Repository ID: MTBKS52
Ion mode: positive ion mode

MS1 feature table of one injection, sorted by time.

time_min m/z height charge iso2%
15.91 601.422 3.9e1 - -
15.91 567.575 3.6e1 - -
15.91 635.633 3.4e1 - -
15.91 614.565 2.9e1 - -
15.91 542.563 2.3e1 - -
15.91 639.683 1.7e1 - -
15.91 592.587 6.1e1 - -
15.91 406.337 6.1e1 - -
15.91 610.628 4.8e1 - -
15.91 628.577 3.5e1 - -
15.91 737.482 2.9e1 - -
15.91 738.484 2.6e1 - -
15.91 927.251 2.5e1 - -
15.91 339.188 2.3e1 - -
15.91 687.662 1.5e1 - -
15.92 638.665 3.8e1 - -
15.92 715.513 1.8e1 - -
15.92 783.581 1.8e1 - -
15.93 606.596 6.0e1 - -
15.93 608.624 5.8e1 - -
15.93 577.552 3.6e1 - -
15.93 774.530 3.4e1 - -
15.93 224.000 3.1e1 - -
15.93 521.494 1.9e1 - -
15.93 509.483 1.8e1 - -
15.93 470.481 1.7e1 - -
15.94 602.575 4.7e1 - -
15.94 141.990 3.2e1 - -
15.94 738.500 2.6e1 - -
15.94 623.633 2.6e1 - -
15.94 612.644 2.1e1 - -
15.94 527.551 1.8e1 - -
15.94 557.468 1.4e1 - -
15.95 607.611 4.4e1 - -
15.95 581.583 3.5e1 - -
15.95 686.660 2.5e1 - -
15.95 511.509 2.1e1 - -
15.96 538.540 6.0e1 1 -
15.96 141.963 5.7e1 - -
15.96 634.635 5.3e1 - -
15.96 618.593 5.0e1 - -
15.96 808.568 4.7e1 - -
15.96 593.586 4.3e1 - -
15.96 243.889 4.2e1 - -
15.96 674.662 3.3e1 - -
15.96 339.353 1.8e1 - -
15.96 497.491 1.7e1 - -
15.96 478.447 1.5e1 - -
15.97 554.571 5.6e1 - -
15.97 540.555 4.6e1 - -
15.97 758.562 4.3e1 - -
15.97 616.577 4.0e1 - -
15.97 563.539 2.6e1 - -
15.97 555.562 2.6e1 - -
15.97 829.485 2.5e1 - -
15.97 482.477 2.5e1 - -
15.97 241.894 1.7e1 - -
15.97 518.484 1.7e1 - -
15.97 741.423 1.6e1 - -
15.97 773.525 6.5e1 - -
15.97 782.584 4.1e1 - -
15.97 522.505 3.6e1 - -
15.97 756.569 3.2e1 - -
15.97 787.474 3.0e1 - -
15.97 678.681 2.4e1 - -
15.97 575.544 2.3e1 - -
15.97 651.676 2.2e1 - -
15.97 657.625 1.9e1 - -
15.97 689.674 1.7e1 - -
15.98 617.433 5.9e1 - -
15.98 576.550 5.2e1 - -
15.98 536.526 5.0e1 - -
15.98 579.573 3.9e1 - -
15.98 512.526 3.7e1 - -
15.98 635.646 3.1e1 - -
15.98 603.573 3.0e1 - -
15.98 647.630 2.7e1 - -
15.98 443.342 2.4e1 - -
15.98 665.692 2.0e1 - -
15.98 757.562 1.8e1 - -
15.98 701.659 1.5e1 - -
15.99 508.490 3.3e1 - -
15.99 586.549 3.2e1 1 -
15.99 621.607 2.6e1 - -
15.99 498.510 2.5e1 - -
15.99 661.637 2.5e1 - -
15.99 445.328 2.3e1 - -
15.99 666.691 2.1e1 - -
16.00 524.517 4.8e1 - -
16.00 602.570 4.6e1 - -
16.00 633.427 4.3e1 - -
16.00 565.560 3.6e1 - -
16.00 616.415 3.0e1 - -
16.00 663.470 2.2e1 - -
16.00 484.483 1.9e1 - -
16.00 142.994 1.9e1 - -
16.00 619.436 1.6e1 - -
16.01 568.585 5.4e1 - -
16.01 498.500 3.2e1 - -
16.01 782.576 2.8e1 - -
16.01 539.540 2.6e1 - -
16.01 680.707 1.7e1 - -
16.02 590.565 5.8e1 - -
16.02 624.650 4.1e1 - -
16.02 681.367 4.0e1 - -
16.02 534.509 3.5e1 - -
16.02 692.713 3.1e1 - -
16.02 617.589 2.4e1 - -
16.02 712.668 1.9e1 - -
16.02 650.433 1.8e1 - -
16.02 112.090 1.7e1 - -
16.02 639.672 1.5e1 - -
16.02 550.539 5.8e1 - -
16.02 350.283 3.3e1 - -
16.02 526.530 2.8e1 - -
16.02 572.531 2.6e1 - -
16.02 520.495 2.6e1 - -
16.02 546.503 2.2e1 - -
16.02 759.580 1.9e1 - -
16.02 643.599 1.8e1 - -
16.02 355.292 1.7e1 - -
16.03 620.616 6.2e1 - -
16.03 310.744 4.3e1 - -
16.03 588.560 3.9e1 - -
16.03 250.182 3.7e1 1 -
16.03 275.280 3.2e1 - -
16.03 332.298 2.9e1 - -
16.03 609.610 2.7e1 - -
16.03 647.641 2.2e1 - -
16.03 559.510 2.0e1 - -
16.04 604.584 6.2e1 - -
16.04 618.604 5.6e1 - -
16.04 401.292 2.7e1 - -
16.04 615.566 2.4e1 - -
16.04 521.489 2.0e1 - -
16.04 611.643 2.0e1 - -
16.04 165.993 1.4e1 - -
16.05 638.653 4.3e1 - -
16.05 593.585 3.9e1 - -
16.05 553.557 3.7e1 - -
16.05 537.525 3.1e1 - -
16.05 901.560 2.9e1 - -
16.05 480.461 1.9e1 - -
16.06 630.602 4.1e1 - -
16.06 581.594 3.8e1 - -
16.06 222.150 3.1e1 - -
16.06 563.544 2.8e1 - -
16.06 635.628 2.7e1 - -
16.07 524.526 4.6e1 - -
16.07 512.521 3.2e1 - -
16.07 141.991 2.6e1 - -
16.07 523.499 2.2e1 - -
16.07 653.695 2.1e1 - -
16.07 102.131 1.5e1 - -
16.08 658.633 3.6e1 - -
16.08 651.662 2.1e1 - -
16.08 384.354 2.0e1 - -
16.08 622.634 5.8e1 - -
16.08 632.613 4.9e1 - -
16.08 812.510 4.8e1 - -
16.08 662.660 4.8e1 - -
16.08 650.667 4.4e1 - -
16.08 664.667 4.4e1 - -
16.08 621.617 3.3e1 - -
16.08 647.613 3.0e1 - -
16.08 561.530 2.4e1 - -
16.08 556.581 2.3e1 - -
16.08 339.341 1.9e1 - -
16.09 648.645 5.5e1 - -
16.09 605.581 4.0e1 - -
16.09 583.610 2.6e1 - -
16.09 702.697 2.5e1 - -
16.09 726.696 1.7e1 - -
16.09 805.545 1.6e1 - -
16.10 577.558 3.3e1 - -
16.10 313.240 3.1e1 - -
16.10 494.473 2.5e1 - -
16.10 542.568 1.8e1 - -
16.10 626.664 1.5e1 - -
16.11 143.963 4.5e1 - -
16.11 619.600 4.0e1 - -
16.11 579.564 3.7e1 - -
16.11 570.598 3.2e1 - -
16.11 670.619 2.9e1 - -
16.12 592.594 6.7e1 - -
16.12 588.552 4.5e1 - -
16.12 217.108 2.2e1 - -
16.13 606.604 6.4e1 - -
16.13 522.505 3.7e1 - -
16.13 526.536 3.5e1 - -
16.13 644.624 3.4e1 - -
16.13 615.551 2.9e1 - -
16.13 513.529 1.7e1 - -
16.13 540.547 3.9e1 - -
16.13 548.532 3.8e1 - -
16.13 560.521 3.7e1 - -
16.13 574.535 3.6e1 - -
16.13 563.552 3.2e1 - -
16.13 672.640 3.0e1 - -
16.13 600.560 2.6e1 - -
